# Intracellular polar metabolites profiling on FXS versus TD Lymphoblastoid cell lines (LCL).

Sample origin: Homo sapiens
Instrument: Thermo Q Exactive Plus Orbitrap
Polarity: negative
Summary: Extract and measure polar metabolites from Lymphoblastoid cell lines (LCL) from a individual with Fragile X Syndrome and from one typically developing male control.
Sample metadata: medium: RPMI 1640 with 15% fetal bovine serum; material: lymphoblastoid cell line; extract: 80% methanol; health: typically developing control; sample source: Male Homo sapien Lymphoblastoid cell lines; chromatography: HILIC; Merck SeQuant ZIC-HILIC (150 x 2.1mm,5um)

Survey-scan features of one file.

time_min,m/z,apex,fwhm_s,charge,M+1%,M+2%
9.43,135.030,1.8e5,4,-,-,-
9.43,188.057,1.8e5,4,-,-,-
9.43,225.089,1.7e5,3,-,-,-
9.43,135.055,1.7e5,4,-,-,-
9.43,201.078,1.7e5,7,-,-,-
9.43,120.019,1.7e5,4,-,-,-
9.43,178.061,1.6e5,4,-,-,-
9.43,138.066,1.6e5,20,-,-,-
9.43,191.093,1.5e5,4,-,-,-
9.43,161.082,1.5e5,4,-,-,-
9.43,140.046,1.5e5,4,-,-,-
9.43,166.061,1.5e5,6,-,-,-
9.43,196.062,1.5e5,4,-,-,-
9.43,119.060,1.5e5,4,-,-,-
9.43,174.078,1.4e5,4,-,-,-
9.43,169.051,1.4e5,4,-,-,-
9.43,200.057,1.4e5,6,-,-,-
9.43,139.050,1.4e5,6,-,-,-
9.43,237.089,1.4e5,3,-,-,-
9.43,212.094,1.4e5,4,-,-,-
9.43,200.094,1.3e5,4,-,-,-
9.43,204.089,1.3e5,4,-,-,-
9.43,151.050,1.3e5,6,-,-,-
9.43,205.072,1.3e5,4,-,-,-
9.43,232.084,1.2e5,3,-,-,-
9.43,165.077,1.2e5,12,-,-,-
9.43,162.030,1.2e5,4,-,-,-
9.43,230.105,1.2e5,3,-,-,-
9.43,199.062,1.2e5,4,-,-,-
9.43,164.082,1.2e5,4,-,-,-
9.43,138.030,1.1e5,20,-,-,-
9.43,203.093,1.1e5,4,-,-,-
9.43,211.073,1.1e5,4,-,-,-
9.43,176.046,1.0e5,6,-,-,-
9.43,243.100,1.0e5,3,-,-,-
9.43,193.072,1.0e5,4,-,-,-
9.43,242.105,9.9e4,4,-,-,-
9.43,199.073,9.9e4,4,-,-,-
9.43,230.068,9.5e4,3,-,-,-
9.43,226.073,9.1e4,4,-,-,-
